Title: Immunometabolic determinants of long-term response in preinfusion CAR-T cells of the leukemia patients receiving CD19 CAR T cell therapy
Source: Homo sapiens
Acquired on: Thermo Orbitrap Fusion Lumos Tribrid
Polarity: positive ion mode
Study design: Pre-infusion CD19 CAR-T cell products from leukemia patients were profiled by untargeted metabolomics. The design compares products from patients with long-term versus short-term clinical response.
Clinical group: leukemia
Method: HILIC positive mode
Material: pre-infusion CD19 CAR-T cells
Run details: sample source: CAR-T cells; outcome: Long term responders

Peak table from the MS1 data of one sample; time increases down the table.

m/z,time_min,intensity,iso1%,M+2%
118.0651,5.97,3.6e5,-,-
119.0684,5.98,5.6e5,-,-
538.1637,6.00,1.9e5,-,-
115.0865,6.03,7.4e5,-,-
95.0603,6.03,2.5e5,-,-
118.0651,6.04,1.6e6,-,-
132.0524,6.04,1.1e6,-,-
140.0018,6.04,1.1e6,4,-
389.0917,6.04,1.0e6,17,38
181.0285,6.04,8.7e5,6,-
371.1189,6.04,7.7e5,17,-
283.0305,6.04,7.1e5,-,-
92.0575,6.04,6.6e5,-,-
399.1179,6.04,5.9e5,16,-
411.0738,6.04,5.7e5,20,36
98.0712,6.04,5.3e5,-,-
168.0863,6.04,4.7e5,-,-
336.0491,6.04,3.9e5,-,-
337.1427,6.04,3.8e5,-,-
89.0345,6.04,3.4e5,-,-
265.0578,6.04,3.3e5,-,-
287.0398,6.04,3.1e5,-,-
188.0707,6.04,3.0e5,-,-
269.0122,6.04,2.7e5,-,-
408.1799,6.04,2.7e5,-,-
103.0497,6.04,2.7e5,-,-
120.0763,6.04,2.3e5,-,-
285.0260,6.04,2.3e5,-,-
165.0511,6.04,2.0e5,-,-
205.0971,6.04,1.9e5,-,-
191.0896,6.04,1.8e5,-,-
249.0802,6.04,1.8e5,-,-
333.0793,6.04,1.5e5,-,-
94.0732,6.04,1.5e5,-,-
327.0083,6.04,1.5e5,-,-
91.0541,6.04,1.5e5,-,-
537.2016,6.04,1.4e5,-,-
186.9524,6.04,1.4e5,-,-
503.9083,6.04,1.3e5,-,-
331.0531,6.04,1.2e5,-,-
150.0631,6.05,1.1e6,8,-
108.0524,6.05,8.4e5,8,-
101.0709,6.05,7.4e5,-,-
122.0811,6.05,7.0e5,-,-
395.1958,6.05,3.6e5,16,-
393.1010,6.05,3.3e5,26,-
228.0198,6.05,3.0e5,-,-
422.1957,6.05,2.6e5,-,-
247.0939,6.05,2.3e5,-,-
106.0732,6.05,1.3e5,-,-
229.0038,6.05,1.3e5,-,-
358.0310,6.05,1.2e5,-,-
120.0808,6.06,9.7e5,-,-
83.0603,6.06,6.0e5,-,-
145.0842,6.06,3.3e5,-,-
225.2162,6.06,1.6e5,-,-
122.0680,6.06,1.6e5,-,-
134.1175,6.06,1.3e5,-,-
310.9791,6.06,1.2e5,-,-
581.1651,6.06,1.2e5,-,-
149.0790,6.06,1.1e5,-,-
87.0916,6.07,3.7e5,-,-
178.2846,6.07,1.3e5,-,-
133.0558,6.07,1.1e5,-,-
121.0789,6.08,4.0e5,-,-
210.9931,6.08,1.9e5,-,-
167.0759,6.08,1.6e5,-,-
121.1575,6.08,1.5e5,-,-
351.0153,6.08,1.5e5,-,-
120.0719,6.08,1.4e5,-,-
528.1988,6.08,1.4e5,-,-
457.0768,6.08,1.3e5,-,-
350.9715,6.08,1.3e5,-,-
171.1126,6.08,1.1e5,-,-
430.1618,6.09,5.3e5,25,-
87.0552,6.09,3.8e5,-,-
139.9878,6.09,2.2e5,-,-
306.0811,6.09,1.6e5,-,-
481.1209,6.09,1.4e5,-,-
284.0991,6.09,1.3e5,-,-
537.8788,6.09,1.2e5,-,-
189.0716,6.10,3.6e5,-,-
457.1617,6.10,1.4e5,-,-
231.0840,6.10,1.4e5,-,-
131.1178,6.11,8.7e5,-,-
166.1569,6.11,2.4e5,-,-
121.0921,6.11,1.1e5,-,-
199.0012,6.12,9.0e5,7,38
121.0901,6.12,2.8e5,-,-
293.0567,6.12,2.0e5,-,-
105.0658,6.13,3.2e5,-,-
158.0125,6.13,2.5e5,-,-
80.1309,6.13,1.9e5,-,-
157.9746,6.13,1.6e5,-,-
132.1018,6.14,9.7e5,-,-
139.0501,6.14,5.1e5,8,-
97.0760,6.14,4.9e5,-,-
176.1394,6.14,2.5e5,-,-
176.0918,6.14,2.2e5,-,-
200.0231,6.14,2.0e5,-,-
211.0124,6.15,2.2e5,-,-
180.9785,6.15,1.6e5,-,-
87.0553,6.16,4.1e5,-,-
187.1442,6.16,1.6e5,-,-
83.0603,6.17,7.4e5,-,-
167.0486,6.17,6.2e5,7,-
127.0866,6.17,3.0e5,-,-
113.1073,6.18,1.6e6,-,-
132.1018,6.18,9.6e5,-,-
122.0963,6.18,9.5e5,-,-
131.1178,6.18,9.2e5,-,-
189.1450,6.18,4.5e5,7,-
87.0916,6.18,4.3e5,-,-
101.0709,6.18,3.8e5,-,-
189.0305,6.18,2.5e5,-,-
211.1269,6.18,1.5e5,-,-
104.9923,6.20,7.6e5,-,-
129.1022,6.20,3.6e5,-,-
96.0443,6.20,2.9e5,-,-
162.9070,6.20,2.5e5,-,-
111.0552,6.20,2.4e5,-,-
164.1282,6.20,2.0e5,-,-
310.1682,6.21,1.2e5,-,-
97.0760,6.22,4.4e5,-,-
218.1387,6.23,7.3e5,10,-
80.9478,6.25,3.0e5,-,-
115.0865,6.26,7.8e5,-,-
107.9668,6.26,2.0e5,-,-
244.9541,6.26,1.4e5,-,-
82.9448,6.26,1.3e5,-,-
144.1020,6.26,1.0e5,-,-
131.1178,6.27,8.4e5,-,-
268.9985,6.27,5.1e5,7,-
88.0505,6.27,2.7e5,-,-
176.0659,6.27,1.1e5,-,-
104.9923,6.28,1.3e6,3,-
186.9954,6.28,8.8e5,-,-
133.9824,6.28,2.5e5,-,-
97.0759,6.28,4.2e5,-,-
246.9635,6.28,3.4e5,-,-
299.9984,6.28,1.3e5,-,-
248.9606,6.28,1.2e5,-,-
273.9824,6.29,3.0e5,-,-
412.9792,6.29,2.8e5,-,-
439.9979,6.29,1.5e5,-,-
224.9816,6.29,1.3e5,-,-
288.9302,6.29,1.3e5,-,-
477.0718,6.29,1.1e5,-,-
521.0358,6.30,4.3e5,14,-
499.0540,6.30,3.7e5,18,-
88.0505,6.30,3.5e5,-,-
328.9227,6.30,2.0e5,-,-
252.0005,6.30,1.9e5,-,-
324.1838,6.30,1.7e5,-,-
349.0126,6.30,1.3e5,-,-
182.9969,6.30,1.2e5,-,-
125.1073,6.31,3.1e5,-,-
131.1178,6.32,9.5e5,-,-
166.0166,6.32,1.2e5,-,-
132.1019,6.33,1.1e6,7,-
130.1590,6.33,1.0e6,-,-
97.0760,6.33,4.6e5,-,-
86.0964,6.33,3.8e5,-,-
529.0801,6.33,3.0e5,-,-
288.0875,6.33,2.8e5,-,-
551.0621,6.33,2.4e5,-,-
158.1539,6.33,1.5e5,-,-
457.1613,6.33,1.3e5,-,-
443.0053,6.33,1.2e5,-,-
354.1074,6.33,1.2e5,-,-
340.0787,6.33,1.1e5,-,-
341.0829,6.34,1.5e6,4,-
363.0649,6.34,1.3e6,-,-
359.1245,6.34,1.2e6,18,-
385.0467,6.34,9.9e5,6,-
276.9898,6.34,3.7e5,-,-
386.1242,6.34,2.9e5,21,-
264.1595,6.34,1.7e5,-,-
431.1644,6.34,1.2e5,-,-
349.1273,6.35,1.5e6,-,-
131.1178,6.35,8.9e5,-,-
106.0862,6.35,6.8e5,-,-
210.0737,6.35,3.6e5,-,-
123.0552,6.35,2.8e5,-,-
152.0707,6.35,2.7e5,-,-
429.0679,6.35,2.1e5,-,-
218.0278,6.35,1.1e5,-,-
145.1084,6.35,1.1e5,-,-
251.9697,6.35,1.1e5,-,-
278.9869,6.35,1.1e5,-,-
97.0647,6.35,1.1e5,-,-
371.1092,6.35,1.6e6,-,-
393.0912,6.35,8.8e5,-,-
415.0731,6.35,7.7e5,-,-
170.0811,6.35,6.4e5,13,-
214.0451,6.35,5.2e5,-,-
196.0459,6.35,3.3e5,-,-
220.1808,6.35,1.3e5,-,-
370.1059,6.35,1.3e5,-,-
348.1240,6.35,1.2e5,-,-
213.0231,6.35,1.1e5,-,-
366.0085,6.35,1.0e5,-,-
486.0561,6.35,1.0e5,-,-
106.0862,6.36,7.8e5,-,-
122.0713,6.36,6.7e5,7,-
406.1157,6.36,6.1e5,7,-
430.1616,6.36,5.3e5,-,-
428.0976,6.36,5.3e5,8,-
140.1182,6.36,5.2e5,7,-
384.1337,6.36,4.0e5,-,-
144.0478,6.36,3.4e5,-,-
205.0682,6.36,2.9e5,-,-
559.1064,6.36,2.8e5,-,-
282.0268,6.36,1.7e5,-,-
316.0824,6.36,1.4e5,-,-
589.1328,6.36,1.2e5,-,-
329.1572,6.36,1.1e5,-,-
567.1510,6.36,1.1e5,-,-
315.0873,6.36,1.1e5,-,-
611.1144,6.36,1.1e5,-,-
473.0317,6.36,1.1e5,-,-
140.0682,6.37,8.4e5,7,-
398.0712,6.37,3.2e5,12,-
124.0523,6.37,2.7e5,-,-
581.0884,6.37,2.2e5,-,-
376.0892,6.37,1.9e5,-,-
126.0549,6.37,1.2e5,-,-
115.0865,6.38,6.6e5,-,-
112.0617,6.38,2.2e5,-,-
301.0343,6.39,2.1e5,-,-
100.0869,6.40,6.4e5,-,-
304.0089,6.40,1.7e5,-,-
268.9985,6.41,1.1e6,6,8
83.0603,6.41,6.4e5,-,-
262.9815,6.43,2.2e5,-,-
314.0587,6.43,1.4e5,-,-
131.1178,6.43,9.2e5,-,-
217.1047,6.44,3.0e5,-,-
97.0760,6.45,3.9e5,-,-
100.0756,6.45,2.6e5,-,-
232.0558,6.46,5.7e5,9,-
317.0335,6.46,2.6e5,-,-
290.0144,6.46,2.1e5,-,-
180.9785,6.46,2.0e5,-,-
158.0125,6.46,1.8e5,-,-
441.1222,6.46,1.8e5,-,-
268.0324,6.46,1.5e5,-,-
419.1403,6.46,1.4e5,-,-
331.9809,6.46,1.0e5,-,-
140.0018,6.47,6.0e5,-,-
122.0812,6.47,4.9e5,-,-
139.9879,6.47,1.4e5,-,-
157.9746,6.47,1.4e5,-,-
165.0509,6.47,1.2e5,-,-
199.0012,6.48,8.0e5,8,41
181.0285,6.48,4.7e5,6,-
194.1176,6.48,1.4e5,-,-
167.0484,6.49,2.8e5,-,-
96.9217,6.49,1.3e5,-,-
84.9112,6.49,1.3e5,-,-
235.0052,6.49,1.3e5,-,-
248.0297,6.50,2.3e5,-,-
202.9692,6.50,3.7e5,-,-
250.9791,6.50,2.9e5,-,-
213.0232,6.50,2.5e5,-,-
284.9725,6.50,1.9e5,-,-
346.0067,6.50,1.4e5,-,-
220.9527,6.50,1.1e5,-,-
300.9466,6.51,9.3e5,-,-
120.9662,6.51,1.8e5,-,-
348.9561,6.51,1.5e5,-,-
228.9973,6.52,1.0e6,-,-
220.9414,6.52,8.3e5,-,-
375.0984,6.52,7.0e5,14,-
264.0036,6.52,6.2e5,9,16
446.1357,6.52,3.9e5,21,-
398.9233,6.52,3.9e5,-,-
198.9708,6.52,3.8e5,-,-
496.9002,6.52,3.0e5,-,-
292.8760,6.52,2.5e5,-,-
136.9326,6.52,2.1e5,-,-
230.9954,6.52,1.7e5,-,-
365.9206,6.52,1.6e5,-,-
345.1309,6.52,1.5e5,-,-
302.9444,6.52,1.5e5,-,-
376.9310,6.52,1.4e5,-,-
243.0015,6.52,1.4e5,-,-
386.8171,6.52,1.3e5,-,-
190.0033,6.52,1.2e5,-,-
357.1310,6.52,1.1e5,-,-
361.9806,6.53,4.5e5,19,24
392.9065,6.53,4.0e5,-,-
240.1724,6.53,3.7e5,-,-
312.9024,6.53,3.4e5,-,-
402.0982,6.53,2.5e5,-,-
212.8519,6.53,1.5e5,-,-
319.9219,6.53,1.4e5,-,-
320.9164,6.53,1.3e5,-,-
339.1204,6.53,1.2e5,-,-
473.1353,6.53,1.1e5,-,-
327.1207,6.53,1.0e5,-,-
178.2836,6.54,4.6e5,-,-
268.9512,6.54,2.1e5,-,-
560.8837,6.54,1.4e5,-,-
366.9279,6.54,1.3e5,-,-
516.8713,6.54,1.1e5,-,-
308.8500,6.55,1.3e6,-,-
724.8018,6.55,1.3e6,14,71
238.9134,6.55,1.1e6,-,-
176.8754,6.55,9.8e5,-,-
532.8449,6.55,9.4e5,11,-
266.9530,6.55,9.2e5,-,-
310.8475,6.55,7.6e5,-,-
114.8928,6.55,6.2e5,-,-
364.9299,6.55,5.9e5,-,-
708.8281,6.55,4.1e5,25,63
140.9363,6.55,3.3e5,-,-
504.8038,6.55,3.1e5,-,-
602.7809,6.55,2.4e5,-,-
178.8735,6.55,2.4e5,-,-
406.8271,6.55,2.3e5,-,-
506.8014,6.55,2.3e5,-,-
372.8294,6.55,2.3e5,-,-
165.9303,6.55,2.3e5,-,-
462.9072,6.55,2.2e5,-,-
728.7995,6.55,2.2e5,-,-
408.8247,6.55,2.0e5,-,-
220.9016,6.55,1.9e5,-,-
166.9507,6.55,1.5e5,-,-
410.8794,6.55,1.4e5,-,-
83.2228,6.55,1.4e5,-,-
164.9350,6.55,1.3e5,-,-
122.9245,6.55,1.2e5,-,-
464.9050,6.55,1.1e5,-,-
210.8728,6.55,1.0e5,-,-
610.8511,6.56,1.4e6,14,39
630.8221,6.56,7.2e5,-,-
434.8678,6.56,6.3e5,-,-
318.8787,6.56,5.3e5,-,-
94.9295,6.56,3.1e5,-,-
604.7788,6.56,2.9e5,-,-
219.9467,6.56,2.8e5,-,-
290.8838,6.56,2.8e5,-,-
335.8687,6.56,1.9e5,-,-
594.8774,6.56,1.7e5,-,-
312.8456,6.56,1.4e5,-,-
433.8458,6.56,1.4e5,-,-
320.8772,6.56,1.4e5,-,-
79.9896,6.56,1.4e5,-,-
484.7943,6.56,1.2e5,-,-
152.9351,6.56,1.2e5,-,-
83.2243,6.56,1.2e5,-,-
614.8481,6.56,1.2e5,-,-
202.0887,6.56,1.1e5,-,-
692.8542,6.56,1.1e5,-,-
418.8940,6.56,1.1e5,-,-
115.0865,6.57,5.8e5,-,-
459.9575,6.57,1.6e5,-,-
294.9296,6.58,3.4e5,-,-
394.9046,6.58,1.1e5,-,-
192.9664,6.58,1.1e5,-,-
195.0531,6.59,4.6e5,-,-
139.9146,6.59,3.8e5,-,-
237.8916,6.59,3.3e5,-,-
232.8110,6.59,2.0e5,-,-
304.0616,6.59,1.6e5,-,-
314.8983,6.59,1.3e5,-,-
242.0790,6.59,1.2e5,-,-
233.0788,6.60,3.5e5,-,-
203.2231,6.61,1.3e5,-,-
284.9724,6.61,1.2e5,-,-
296.9282,6.61,1.1e5,-,-
202.9692,6.62,2.9e5,-,-
160.9013,6.62,1.5e5,-,-
213.0232,6.62,1.1e5,-,-
194.8549,6.62,1.1e5,-,-
106.0862,6.65,2.4e5,-,-
99.0552,6.65,2.2e5,-,-
122.0811,6.65,1.9e5,-,-
157.0971,6.66,7.9e5,8,-
87.0916,6.66,4.7e5,-,-
95.0603,6.66,2.8e5,-,-
111.0916,6.66,1.1e5,-,-
74.0964,6.67,1.6e6,-,-
97.0759,6.67,3.9e5,-,-
80.1309,6.68,1.8e5,-,-
199.0012,6.69,8.7e5,-,-
316.9205,6.69,1.7e5,-,-
101.1073,6.70,2.2e5,-,-
139.9878,6.70,1.7e5,-,-
157.9746,6.70,1.6e5,-,-
248.0297,6.70,1.2e5,-,-
200.9967,6.71,3.4e5,-,-
165.0509,6.72,1.3e5,-,-
80.1309,6.73,1.6e6,-,-
96.0443,6.73,3.4e5,7,-
83.0603,6.73,7.0e5,-,-
181.0285,6.73,4.7e5,-,-
90.0913,6.73,3.6e5,-,-
94.0651,6.74,1.1e5,-,-
